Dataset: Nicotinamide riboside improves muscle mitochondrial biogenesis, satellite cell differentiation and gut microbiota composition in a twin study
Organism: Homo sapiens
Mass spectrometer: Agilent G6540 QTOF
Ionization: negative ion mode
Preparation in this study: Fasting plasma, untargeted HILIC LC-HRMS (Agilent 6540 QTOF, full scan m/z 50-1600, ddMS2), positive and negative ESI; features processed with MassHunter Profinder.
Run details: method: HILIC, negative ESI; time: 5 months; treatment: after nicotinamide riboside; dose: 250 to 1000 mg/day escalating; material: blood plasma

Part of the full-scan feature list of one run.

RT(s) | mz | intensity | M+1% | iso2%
160 | 302.990 | 1.1e3 | - | -
160 | 555.000 | 1.1e3 | - | -
160 | 549.006 | 9.7e2 | - | -
160 | 562.993 | 8.5e2 | - | -
160 | 406.990 | 8.4e2 | - | -
160 | 691.000 | 8.3e2 | - | -
161 | 512.995 | 1.1e3 | - | -
161 | 488.992 | 9.6e2 | - | -
161 | 849.005 | 9.4e2 | - | -
161 | 392.994 | 9.2e2 | - | -
161 | 364.994 | 8.2e2 | - | -
161 | 368.993 | 1.2e3 | - | -
161 | 532.994 | 1.2e3 | - | -
161 | 582.997 | 1.1e3 | - | -
161 | 637.001 | 1.0e3 | - | -
161 | 370.994 | 9.9e2 | - | -
161 | 530.996 | 9.7e2 | - | -
161 | 728.999 | 9.1e2 | - | -
161 | 256.987 | 8.8e2 | - | -
161 | 859.005 | 8.0e2 | - | -
162 | 439.001 | 1.2e3 | - | -
162 | 526.994 | 1.1e3 | - | -
162 | 568.995 | 1.0e3 | - | -
162 | 683.001 | 9.8e2 | - | -
162 | 379.000 | 9.7e2 | - | -
162 | 236.980 | 9.4e2 | - | -
162 | 464.998 | 8.7e2 | - | -
162 | 747.002 | 8.4e2 | - | -
162 | 629.002 | 8.1e2 | - | -
162 | 422.999 | 1.1e3 | - | -
162 | 544.998 | 9.1e2 | - | -
163 | 294.985 | 1.2e3 | - | -
163 | 360.998 | 9.7e2 | - | -
163 | 312.989 | 8.4e2 | - | -
164 | 600.995 | 1.1e3 | - | -
164 | 490.991 | 1.0e3 | - | -
164 | 300.995 | 9.9e2 | - | -
164 | 501.000 | 9.7e2 | - | -
164 | 262.995 | 8.9e2 | - | -
164 | 634.999 | 8.5e2 | - | -
164 | 790.995 | 8.3e2 | - | -
164 | 616.997 | 1.2e3 | - | -
164 | 402.997 | 1.1e3 | - | -
164 | 430.998 | 9.8e2 | - | -
164 | 564.992 | 9.1e2 | - | -
164 | 783.001 | 8.9e2 | - | -
164 | 773.004 | 8.8e2 | - | -
164 | 615.006 | 8.7e2 | - | -
165 | 552.996 | 1.2e3 | - | -
165 | 474.995 | 1.1e3 | - | -
165 | 318.989 | 1.1e3 | - | -
165 | 452.994 | 1.0e3 | - | -
165 | 606.995 | 9.9e2 | - | -
165 | 538.993 | 9.2e2 | - | -
165 | 664.991 | 9.0e2 | - | -
165 | 751.006 | 8.4e2 | - | -
165 | 476.996 | 9.8e2 | - | -
165 | 259.001 | 9.4e2 | - | -
165 | 793.014 | 8.5e2 | - | -
166 | 248.960 | 1.1e3 | - | -
166 | 398.993 | 1.0e3 | - | -
166 | 392.989 | 9.9e2 | - | -
166 | 426.987 | 9.7e2 | - | -
166 | 342.996 | 9.6e2 | - | -
166 | 524.997 | 9.6e2 | - | -
166 | 1033.989 | 9.3e2 | - | -
166 | 378.992 | 9.2e2 | - | -
166 | 626.994 | 9.2e2 | - | -
166 | 412.992 | 8.9e2 | - | -
166 | 368.999 | 8.9e2 | - | -
167 | 597.004 | 9.7e2 | - | -
167 | 607.002 | 9.3e2 | - | -
167 | 354.993 | 8.6e2 | - | -
167 | 550.995 | 1.2e3 | - | -
167 | 612.999 | 8.5e2 | - | -
167 | 306.997 | 8.1e2 | - | -
168 | 274.994 | 1.1e3 | - | -
168 | 584.994 | 1.1e3 | - | -
168 | 695.004 | 9.2e2 | - | -
168 | 645.003 | 8.1e2 | - | -
169 | 342.987 | 9.9e2 | - | -
169 | 661.005 | 8.3e2 | - | -
169 | 708.997 | 8.0e2 | - | -
169 | 400.993 | 1.1e3 | - | -
169 | 508.992 | 9.9e2 | - | -
169 | 498.999 | 9.6e2 | - | -
169 | 370.996 | 9.4e2 | - | -
169 | 336.994 | 9.2e2 | - | -
169 | 320.997 | 8.3e2 | - | -
170 | 404.997 | 9.9e2 | - | -
170 | 761.003 | 9.5e2 | - | -
170 | 562.992 | 9.5e2 | - | -
170 | 775.004 | 8.4e2 | - | -
170 | 699.004 | 8.1e2 | - | -
170 | 452.999 | 1.2e3 | - | -
170 | 518.996 | 8.9e2 | - | -
170 | 334.992 | 8.5e2 | - | -
170 | 286.984 | 8.5e2 | - | -
170 | 324.989 | 8.4e2 | - | -
170 | 709.003 | 8.3e2 | - | -
170 | 557.002 | 8.2e2 | - | -
171 | 506.994 | 9.8e2 | - | -
171 | 446.995 | 9.4e2 | - | -
171 | 620.998 | 9.1e2 | - | -
171 | 702.990 | 8.9e2 | - | -
171 | 430.993 | 8.3e2 | - | -
171 | 598.998 | 8.3e2 | - | -
171 | 687.007 | 8.1e2 | - | -
172 | 547.000 | 1.1e3 | - | -
172 | 540.995 | 1.0e3 | - | -
172 | 581.001 | 9.8e2 | - | -
172 | 456.994 | 9.8e2 | - | -
172 | 116.035 | 9.0e2 | - | -
172 | 240.990 | 8.0e2 | - | -
172 | 586.998 | 1.1e3 | - | -
172 | 502.994 | 1.1e3 | - | -
172 | 520.994 | 1.1e3 | - | -
172 | 516.995 | 9.7e2 | - | -
172 | 452.994 | 9.0e2 | - | -
172 | 449.000 | 8.3e2 | - | -
172 | 615.000 | 8.3e2 | - | -
173 | 434.996 | 9.6e2 | - | -
173 | 462.999 | 9.2e2 | - | -
173 | 532.993 | 9.1e2 | - | -
173 | 354.995 | 8.3e2 | - | -
173 | 226.991 | 8.2e2 | - | -
173 | 492.997 | 8.2e2 | - | -
173 | 476.988 | 1.1e3 | - | -
173 | 332.997 | 1.1e3 | - | -
173 | 368.994 | 1.1e3 | - | -
173 | 460.992 | 9.2e2 | - | -
173 | 444.991 | 9.0e2 | - | -
173 | 442.999 | 8.7e2 | - | -
173 | 366.990 | 8.6e2 | - | -
173 | 447.004 | 8.6e2 | - | -
173 | 674.996 | 8.5e2 | - | -
173 | 619.005 | 8.2e2 | - | -
174 | 594.997 | 9.9e2 | - | -
174 | 765.002 | 9.3e2 | - | -
174 | 625.000 | 8.6e2 | - | -
174 | 570.993 | 8.3e2 | - | -
175 | 306.992 | 8.3e2 | - | -
175 | 653.002 | 8.3e2 | - | -
175 | 300.993 | 1.2e3 | - | -
175 | 454.996 | 1.1e3 | - | -
175 | 382.997 | 1.1e3 | - | -
175 | 537.002 | 9.9e2 | - | -
175 | 577.003 | 8.7e2 | - | -
175 | 421.000 | 8.7e2 | - | -
175 | 791.005 | 8.5e2 | - | -
175 | 722.995 | 8.2e2 | - | -
176 | 348.994 | 9.8e2 | - | -
176 | 817.003 | 8.3e2 | - | -
176 | 244.991 | 1.2e3 | - | -
176 | 396.992 | 1.2e3 | - | -
176 | 384.997 | 1.1e3 | - | -
176 | 378.995 | 9.5e2 | - | -
176 | 667.002 | 8.7e2 | - | -
176 | 448.994 | 8.4e2 | - | -
176 | 823.011 | 8.3e2 | - | -
176 | 542.993 | 8.2e2 | - | -
177 | 648.998 | 1.1e3 | - | -
177 | 392.990 | 1.0e3 | - | -
177 | 647.001 | 8.7e2 | - | -
177 | 404.987 | 8.7e2 | - | -
178 | 466.995 | 1.1e3 | - | -
178 | 450.991 | 1.0e3 | - | -
178 | 488.994 | 1.0e3 | - | -
178 | 418.989 | 9.4e2 | - | -
178 | 578.997 | 8.5e2 | - | -
178 | 464.999 | 8.4e2 | - | -
178 | 532.999 | 1.0e3 | - | -
178 | 530.993 | 9.5e2 | - | -
178 | 248.962 | 9.4e2 | - | -
178 | 611.005 | 9.0e2 | - | -
178 | 498.994 | 8.8e2 | - | -
178 | 354.990 | 8.6e2 | - | -
178 | 706.997 | 8.5e2 | - | -
178 | 740.996 | 8.2e2 | - | -
179 | 430.999 | 1.3e3 | - | -
179 | 714.998 | 1.2e3 | - | -
179 | 316.990 | 1.1e3 | - | -
179 | 468.997 | 9.9e2 | - | -
179 | 420.993 | 9.9e2 | - | -
179 | 505.003 | 9.8e2 | - | -
179 | 526.996 | 9.8e2 | - | -
179 | 528.995 | 9.2e2 | - | -
179 | 711.004 | 9.0e2 | - | -
180 | 551.000 | 1.1e3 | - | -
180 | 438.992 | 1.1e3 | - | -
180 | 396.996 | 1.0e3 | - | -
180 | 789.003 | 9.1e2 | - | -
180 | 336.989 | 8.7e2 | - | -
180 | 394.988 | 8.5e2 | - | -
180 | 450.998 | 1.1e3 | - | -
180 | 372.994 | 1.1e3 | - | -
180 | 356.992 | 9.6e2 | - | -
180 | 400.998 | 9.1e2 | - | -
180 | 548.999 | 9.0e2 | - | -
180 | 571.000 | 8.9e2 | - | -
